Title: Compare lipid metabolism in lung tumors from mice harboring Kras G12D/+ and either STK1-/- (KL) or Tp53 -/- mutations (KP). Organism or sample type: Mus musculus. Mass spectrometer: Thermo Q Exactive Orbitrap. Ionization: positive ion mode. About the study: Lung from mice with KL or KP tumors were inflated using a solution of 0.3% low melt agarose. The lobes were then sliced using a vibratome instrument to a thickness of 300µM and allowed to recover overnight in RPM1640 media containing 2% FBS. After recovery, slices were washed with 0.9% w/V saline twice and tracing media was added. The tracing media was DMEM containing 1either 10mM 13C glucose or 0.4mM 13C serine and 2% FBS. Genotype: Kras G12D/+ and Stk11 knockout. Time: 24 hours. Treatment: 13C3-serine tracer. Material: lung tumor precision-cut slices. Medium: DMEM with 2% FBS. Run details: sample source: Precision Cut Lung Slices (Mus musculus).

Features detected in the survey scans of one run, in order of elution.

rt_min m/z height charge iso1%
14.64 847.698 1.1e6 - -
14.64 807.573 1.1e6 - -
14.65 637.556 6.8e5 1 51
14.66 861.774 1.8e6 - -
14.66 878.664 8.2e5 - -
14.68 551.540 1.3e6 - -
14.68 569.550 1.1e6 - -
14.68 883.807 1.0e6 - -
14.68 889.847 8.0e5 - -
14.69 881.758 3.3e6 - -
14.69 860.770 2.9e6 - -
14.69 864.784 2.6e6 - -
14.69 947.789 2.3e6 - -
14.70 666.603 3.7e6 - -
14.70 608.570 7.3e5 - -
14.71 662.645 7.7e6 1 44
14.71 929.827 6.5e6 1 57
14.71 926.818 5.1e6 - -
14.71 852.744 3.5e6 1 71
14.71 1397.950 2.0e6 1 91
14.71 928.775 1.8e6 - -
14.71 573.488 1.8e6 1 35
14.71 855.776 1.4e6 - -
14.71 884.809 1.3e6 - -
14.71 862.777 9.8e5 - -
14.71 1419.931 8.8e5 1 105
14.71 720.665 8.6e5 - -
14.71 786.637 7.7e5 - -
14.71 740.618 7.0e5 - -
14.72 849.845 8.7e6 1 55
14.72 845.832 8.1e6 1 71
14.72 830.781 7.7e6 - -
14.72 843.825 6.0e6 1 78
14.72 644.634 5.2e6 1 50
14.72 863.780 4.5e6 - -
14.72 905.818 3.8e6 - -
14.72 946.786 3.4e6 - -
14.72 552.498 3.4e6 1 37
14.72 874.777 2.8e6 - -
14.72 1414.976 2.6e6 1 76
14.72 882.761 2.3e6 - -
14.72 1499.411 2.2e6 1 104
14.72 667.607 1.7e6 - -
14.72 1502.408 1.5e6 1 65
14.72 857.872 1.2e6 - -
14.72 842.760 1.1e6 1 58
14.72 865.787 1.1e6 1 38
14.72 898.719 9.9e5 - -
14.72 861.730 9.1e5 - -
14.72 861.886 8.6e5 1 52
14.72 838.747 8.3e5 - -
14.72 816.649 7.7e5 - -
14.72 947.880 7.0e5 - -
14.73 759.573 1.6e6 - -
14.73 885.813 1.6e6 1 66
14.73 580.528 1.3e6 1 49
14.73 589.555 1.3e6 - -
14.73 622.577 1.1e6 1 48
14.73 686.572 1.0e6 - -
14.73 1633.496 1.0e6 1 91
14.73 1630.486 7.6e5 1 96
14.73 889.826 7.1e5 1 75
14.74 853.858 3.7e6 1 43
14.74 827.710 3.3e6 - -
14.74 549.488 2.0e6 - -
14.74 806.688 1.4e6 - -
14.74 976.835 1.1e6 - -
14.74 810.792 9.5e5 1 61
14.74 547.472 8.5e5 - -
14.74 676.603 7.3e5 - -
14.74 888.823 7.1e5 - -
14.75 896.709 5.4e6 1 54
14.75 1498.411 1.3e6 - -
14.75 771.650 1.3e6 1 46
14.75 526.482 7.0e5 - -
14.75 709.537 6.7e5 - -
14.76 840.753 1.2e6 - -
14.77 843.684 8.6e5 - -
14.77 832.681 1.0e6 - -
14.78 959.883 4.6e6 - -
14.78 953.831 4.3e6 - -
14.78 754.598 2.9e6 1 46
14.78 707.542 2.8e6 - -
14.78 828.713 1.8e6 - -
14.78 783.573 1.8e6 - -
14.78 859.878 1.0e6 - -
14.78 1000.834 9.4e5 - -
14.78 1006.804 9.1e5 1 62
14.78 628.587 9.0e5 1 34
14.78 841.757 7.6e5 - -
14.79 820.704 1.9e6 - -
14.79 977.838 7.6e5 - -
14.80 601.611 7.1e5 - -
14.81 593.550 1.0e6 1 45
14.81 550.491 8.3e5 - -
14.81 783.691 6.9e5 1 71
14.82 678.667 7.5e6 1 39
14.82 927.800 2.8e6 - -
14.82 785.666 1.9e6 1 67
14.82 930.751 1.0e6 1 55
